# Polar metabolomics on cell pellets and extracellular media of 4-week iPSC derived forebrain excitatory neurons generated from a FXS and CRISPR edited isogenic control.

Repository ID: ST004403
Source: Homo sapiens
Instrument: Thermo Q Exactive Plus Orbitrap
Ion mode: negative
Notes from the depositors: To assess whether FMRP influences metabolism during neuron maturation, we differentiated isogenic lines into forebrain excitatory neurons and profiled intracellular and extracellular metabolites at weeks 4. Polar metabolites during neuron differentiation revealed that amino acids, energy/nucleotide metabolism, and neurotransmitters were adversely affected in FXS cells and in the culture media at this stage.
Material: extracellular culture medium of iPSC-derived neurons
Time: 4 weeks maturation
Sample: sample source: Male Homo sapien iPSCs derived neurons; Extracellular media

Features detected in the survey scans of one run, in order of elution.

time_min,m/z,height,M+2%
13.04,93.045,8.0e4,-
13.04,212.057,7.5e4,-
13.04,230.068,7.4e4,-
13.04,123.030,7.1e4,-
13.04,84.027,6.7e4,-
13.04,182.056,6.7e4,-
13.04,97.003,6.5e4,-
13.04,125.071,6.4e4,-
13.04,253.085,6.0e4,-
13.04,138.019,5.8e4,-
13.04,163.051,5.7e4,-
13.04,258.100,5.7e4,-
13.04,106.048,5.6e4,-
13.04,119.034,5.5e4,-
13.04,112.003,5.5e4,-
13.07,213.084,1.1e5,-
13.07,211.060,7.0e4,-
13.07,158.060,5.2e4,-
13.07,235.079,3.0e5,-
13.07,301.051,1.6e5,-
13.07,293.063,9.4e4,-
13.09,369.198,3.5e5,-
13.09,178.059,3.5e5,-
13.09,156.077,1.2e5,-
13.09,179.124,1.1e5,-
13.09,258.082,7.3e4,-
13.09,391.181,8.6e4,-
13.11,174.101,6.7e4,-
13.11,341.044,6.5e4,-
13.16,228.089,1.7e5,-
13.16,253.077,1.2e5,-
13.16,219.088,7.1e4,-
13.16,239.105,7.0e4,-
13.16,229.062,6.2e4,-
13.16,212.057,5.8e4,-
13.16,257.116,5.2e4,-
13.19,141.091,6.8e4,-
13.19,113.060,5.4e4,-
13.19,162.055,5.3e4,-
13.21,182.046,6.7e4,-
13.21,199.133,6.1e4,-
13.21,139.975,5.2e4,-
13.31,151.039,7.6e4,-
13.33,79.029,7.4e4,-
13.33,116.079,5.5e4,-
13.33,115.014,5.4e4,-
13.36,107.037,6.4e4,-
13.38,114.018,1.4e5,-
13.38,112.936,8.3e4,-
13.50,176.057,7.0e4,-
13.53,162.055,5.6e4,-
13.55,220.084,5.2e4,-
13.62,172.970,6.3e4,-
13.65,140.034,5.3e4,-
13.70,145.086,7.1e4,-
13.77,140.071,5.2e4,-
13.79,224.916,5.4e4,-
13.87,114.933,5.5e4,-
13.89,79.029,5.9e4,-
13.89,182.056,5.4e4,-
13.92,120.971,5.6e4,-
13.99,194.939,7.6e4,-
13.99,204.913,6.6e4,-
14.01,176.941,5.9e4,-
14.04,172.976,5.2e4,-
14.18,74.992,2.3e5,-
14.23,140.977,5.4e4,-
14.26,228.089,2.0e5,-
14.26,183.067,1.9e5,-
14.26,117.019,1.9e5,-
14.26,196.062,1.8e5,-
14.26,89.013,1.8e5,-
14.26,203.057,1.7e5,-
14.26,203.093,1.6e5,-
14.26,229.084,1.4e5,-
14.26,230.105,1.3e5,-
14.26,241.084,1.3e5,28
14.26,255.100,1.3e5,-
14.26,243.100,1.2e5,-
14.26,232.084,1.2e5,-
14.26,199.073,1.2e5,-
14.26,242.105,1.1e5,-
14.26,237.089,1.1e5,-
14.26,240.089,1.0e5,-
14.26,182.056,9.9e4,-
14.26,239.105,9.6e4,-
14.26,188.094,9.0e4,-
14.26,271.095,8.9e4,-
14.26,267.100,8.2e4,-
14.26,218.104,8.0e4,-
14.26,257.116,7.5e4,-
14.26,231.089,7.4e4,-
14.26,282.111,7.3e4,-
14.26,258.100,7.0e4,-
14.26,227.105,6.9e4,-
14.26,251.105,6.5e4,-
14.26,234.100,6.3e4,-
14.26,249.090,6.0e4,-
14.26,129.030,5.9e4,-
14.26,221.068,5.8e4,-
14.26,227.094,5.6e4,-
14.26,242.069,5.5e4,-
14.26,245.079,5.5e4,-
14.28,164.046,4.0e5,-
14.28,144.056,4.0e5,-
14.28,111.019,3.9e5,-
14.28,177.077,3.9e5,-
14.28,138.066,3.8e5,-
14.28,172.062,3.8e5,-
14.28,146.035,3.6e5,-
14.28,152.046,3.4e5,-
14.28,198.078,3.3e5,-
14.28,166.061,3.1e5,-
14.28,116.024,3.1e5,-
14.28,146.071,3.1e5,-
14.28,201.078,3.1e5,-
14.28,216.089,3.1e5,-
14.28,135.055,3.0e5,-
14.28,190.073,3.0e5,-
14.28,173.083,2.9e5,-
14.28,150.030,2.8e5,-
14.28,123.019,2.8e5,-
14.28,138.030,2.6e5,-
14.28,114.019,2.6e5,-
14.28,120.019,2.5e5,-
14.28,188.057,2.5e5,-
14.28,184.062,2.5e5,-
14.28,178.062,2.4e5,-
14.28,108.056,2.3e5,-
14.28,140.046,2.3e5,-
14.28,94.003,2.3e5,-
14.28,147.030,2.2e5,-
14.28,205.073,2.1e5,-
14.28,158.046,2.1e5,-
14.28,135.030,2.0e5,-
14.28,200.094,2.0e5,-
14.28,161.082,1.9e5,-
14.28,213.089,1.9e5,-
14.28,176.046,1.9e5,-
14.28,210.078,1.9e5,-
14.28,151.062,1.7e5,-
14.28,160.062,1.7e5,-
14.28,225.089,1.7e5,-
14.28,158.035,1.7e5,-
14.28,164.082,1.6e5,-
14.28,212.094,1.6e5,-
14.28,191.093,1.6e5,-
14.28,137.046,1.6e5,-
14.28,162.078,1.6e5,-
14.28,76.003,1.6e5,-
14.28,159.030,1.5e5,-
14.28,174.078,1.5e5,-
14.28,199.062,1.5e5,-
14.28,165.077,1.5e5,-
14.28,135.067,1.5e5,-
14.28,200.057,1.5e5,-
14.28,149.035,1.5e5,-
14.28,104.024,1.4e5,-
14.28,162.030,1.4e5,-
14.28,177.041,1.4e5,-
14.28,158.072,1.3e5,-
14.28,142.040,1.3e5,-
14.28,156.056,1.3e5,-
14.28,176.057,1.2e5,-
14.28,185.046,1.2e5,-
14.28,84.019,1.2e5,-
14.28,169.051,1.2e5,-
14.28,190.062,1.2e5,-
14.28,218.068,1.2e5,-
14.28,180.077,1.2e5,-
14.28,226.073,1.1e5,-
14.28,115.014,1.1e5,-
14.28,217.073,1.1e5,-
14.28,141.030,1.1e5,-
14.28,123.030,1.1e5,-
14.28,219.089,1.1e5,-
14.28,94.040,1.1e5,-
14.28,153.030,1.0e5,-
14.28,79.029,1.0e5,-
14.28,189.041,1.0e5,-
14.28,146.046,9.9e4,-
14.28,215.094,9.7e4,-
14.28,168.041,9.5e4,-
14.28,143.035,9.5e4,-
14.28,253.085,9.5e4,-
14.28,207.088,9.5e4,-
14.28,117.045,9.5e4,-
14.28,230.068,9.4e4,-
14.28,84.027,9.3e4,-
14.28,170.047,9.2e4,-
14.28,206.068,9.2e4,-
14.28,192.077,9.2e4,-
14.28,118.004,9.0e4,-
14.28,126.019,9.0e4,-
14.28,174.041,8.8e4,-
14.28,212.058,8.7e4,-
14.28,178.073,8.5e4,-
14.28,180.041,8.3e4,-
14.28,246.100,8.3e4,-
14.28,144.019,8.0e4,-
14.28,119.035,7.9e4,-
14.28,224.094,7.6e4,-
14.28,187.073,7.5e4,-
14.28,168.077,7.3e4,-
14.28,215.057,7.2e4,-
14.28,215.068,7.2e4,-
14.28,164.057,7.2e4,-
14.28,223.074,7.0e4,-
14.28,201.089,6.9e4,-
14.28,167.045,6.6e4,-
14.28,72.992,6.5e4,-
14.28,139.014,6.4e4,-
14.28,156.041,6.3e4,-
14.28,109.003,6.3e4,-
14.28,194.057,5.9e4,-
14.28,259.095,5.9e4,-
14.28,269.116,5.9e4,-
14.28,188.046,5.8e4,-
14.28,285.111,5.7e4,-
14.28,119.043,5.7e4,-
14.28,273.111,5.7e4,-
14.28,181.051,5.5e4,-
14.30,197.083,7.3e4,-
14.33,211.073,1.3e5,-
14.33,155.036,1.0e5,-
14.33,182.047,9.4e4,-
14.33,131.070,7.7e4,-
14.33,227.069,6.7e4,-
14.33,229.073,6.3e4,-
14.33,186.067,5.7e4,-
14.35,140.965,1.5e5,-
14.35,244.084,8.6e4,-
14.35,140.034,5.9e4,-
14.35,198.954,5.9e4,-
14.35,131.060,5.3e4,-
14.40,109.076,5.8e4,-
14.45,221.155,1.0e5,-
14.45,220.084,6.0e4,-
14.47,224.916,5.7e4,-
14.50,212.057,7.0e4,-
14.50,97.003,6.6e4,-
14.50,123.038,5.9e4,-
14.50,111.008,5.7e4,-
14.55,199.134,6.4e4,-
14.57,215.093,6.9e4,-
14.57,185.111,6.3e4,-
14.60,114.018,1.5e5,-
14.60,165.066,6.5e4,-
14.72,74.992,2.2e5,-
14.72,173.118,5.4e4,-
14.79,140.071,5.8e4,-
14.79,144.110,5.3e4,-
14.89,148.961,5.5e4,-
14.91,155.946,5.9e4,-
14.91,84.942,5.3e4,-
14.94,114.018,1.5e5,-
14.94,221.068,5.7e4,-
14.94,176.941,5.3e4,-
14.96,156.942,1.2e5,-
14.96,159.102,7.6e4,-
14.96,201.089,6.4e4,-
14.96,188.046,5.3e4,-
14.96,144.019,5.2e4,-
14.97,267.100,6.5e4,-
14.99,189.041,8.5e4,-
14.99,204.913,6.7e4,-
14.99,174.041,6.1e4,-
14.99,206.068,5.9e4,-
14.99,124.014,5.5e4,-
14.99,215.068,5.4e4,-
14.99,139.975,5.4e4,-
15.01,82.945,8.1e4,-
15.01,258.100,6.0e4,-
15.01,194.057,5.8e4,-
15.01,197.083,5.6e4,-
15.01,252.100,5.5e4,-
15.01,200.173,5.4e4,-
15.01,192.088,5.3e4,-
15.08,94.003,2.3e5,-
15.08,314.887,7.5e4,-
15.11,114.018,1.9e5,-
15.11,144.019,5.3e4,-
15.13,230.105,1.2e5,-
15.13,143.035,1.0e5,-
15.13,118.004,1.0e5,-
15.13,219.088,9.7e4,-
15.13,129.030,7.6e4,-
15.13,253.085,7.5e4,-
15.13,131.043,7.0e4,-
15.13,215.057,6.9e4,-
15.13,218.104,6.5e4,-
15.13,269.116,5.9e4,-
15.13,152.082,5.8e4,-
15.13,227.105,5.5e4,-
15.13,257.116,5.4e4,-
15.13,158.054,5.4e4,-
15.13,187.073,5.3e4,-
15.13,119.043,5.2e4,-
15.13,188.046,5.2e4,-
15.20,222.915,7.4e4,-
15.20,392.864,6.5e4,-
15.23,185.154,1.6e5,-
15.23,109.003,6.3e4,-
15.23,199.133,6.0e4,-
15.25,117.020,1.9e5,-
15.25,406.903,1.3e5,-
15.25,241.084,1.1e5,-
15.25,229.084,9.9e4,-
15.25,182.047,9.6e4,-
15.25,123.030,9.5e4,-
15.25,207.088,8.0e4,-
15.25,180.041,7.8e4,-
15.25,97.003,7.4e4,-
15.25,84.027,7.1e4,-
15.25,151.076,6.9e4,-
15.25,172.070,6.9e4,-
15.25,158.054,6.5e4,-
15.25,174.041,6.5e4,-
15.25,121.059,6.5e4,-
15.25,227.068,6.4e4,-
15.25,223.074,6.4e4,-
15.25,236.870,6.1e4,-
15.25,135.038,6.1e4,-
15.25,188.046,6.0e4,-
15.25,242.069,5.8e4,-
15.25,195.051,5.7e4,-
15.25,167.045,5.7e4,-
15.25,72.992,5.7e4,-
15.25,188.082,5.6e4,-
15.25,285.111,5.6e4,-
15.25,126.904,5.4e4,-
15.25,107.060,5.3e4,-
15.25,160.070,5.2e4,-
15.28,127.075,6.6e4,-
15.30,74.992,2.2e5,-
15.35,328.926,1.8e5,-
15.35,132.039,6.8e4,-
15.37,132.019,1.7e5,-
15.37,225.089,1.4e5,-
15.37,243.100,1.1e5,-
15.37,244.084,1.0e5,-
15.37,240.089,1.0e5,-
15.37,187.073,9.6e4,-
15.37,143.035,9.5e4,-
15.37,230.068,8.9e4,-
15.37,212.057,8.5e4,-
15.37,170.046,8.4e4,-
15.37,153.030,8.1e4,-
15.37,246.100,7.9e4,-
15.37,215.057,7.7e4,-
15.37,224.094,7.4e4,-
15.37,144.019,7.3e4,-
15.37,217.084,7.1e4,-
15.37,201.089,6.9e4,-
15.37,186.067,6.8e4,-
15.37,259.095,6.5e4,-
15.37,149.071,6.5e4,-
15.37,231.089,6.2e4,-
15.37,164.065,5.9e4,-
15.37,164.057,5.9e4,-
15.37,222.078,5.6e4,-
15.37,227.105,5.5e4,-
15.37,122.043,5.5e4,-
15.37,215.068,5.2e4,-
15.42,117.055,1.0e5,-
15.42,141.091,6.8e4,-
15.45,74.992,2.1e5,-
15.45,144.110,5.4e4,-
15.50,185.111,5.5e4,-
15.59,123.044,1.2e5,-
15.59,145.086,6.7e4,-
15.59,139.975,5.3e4,-
15.67,250.948,1.2e5,-
15.67,154.959,6.4e4,-
15.69,254.919,8.1e4,-
15.69,106.048,6.4e4,-
15.69,180.041,6.0e4,-
15.71,140.071,5.3e4,-
15.74,125.023,7.0e4,-
15.79,154.086,1.3e5,-
15.79,172.970,8.7e4,-
15.79,262.908,8.5e4,-
15.79,111.008,5.8e4,-
15.81,241.084,1.6e5,-
15.81,225.089,1.5e5,-
15.81,226.073,1.3e5,-
15.81,255.100,1.2e5,-
15.81,243.100,1.1e5,-
15.81,240.089,1.1e5,-
15.81,229.084,1.0e5,-
15.81,178.073,9.3e4,-
15.81,230.105,9.2e4,-
15.81,242.105,8.9e4,-
15.81,246.100,8.7e4,-
15.81,122.071,8.4e4,-
15.81,137.054,8.1e4,-
15.81,144.019,8.0e4,-
15.81,84.019,7.8e4,-
15.81,229.073,7.8e4,-
15.81,231.089,7.8e4,-
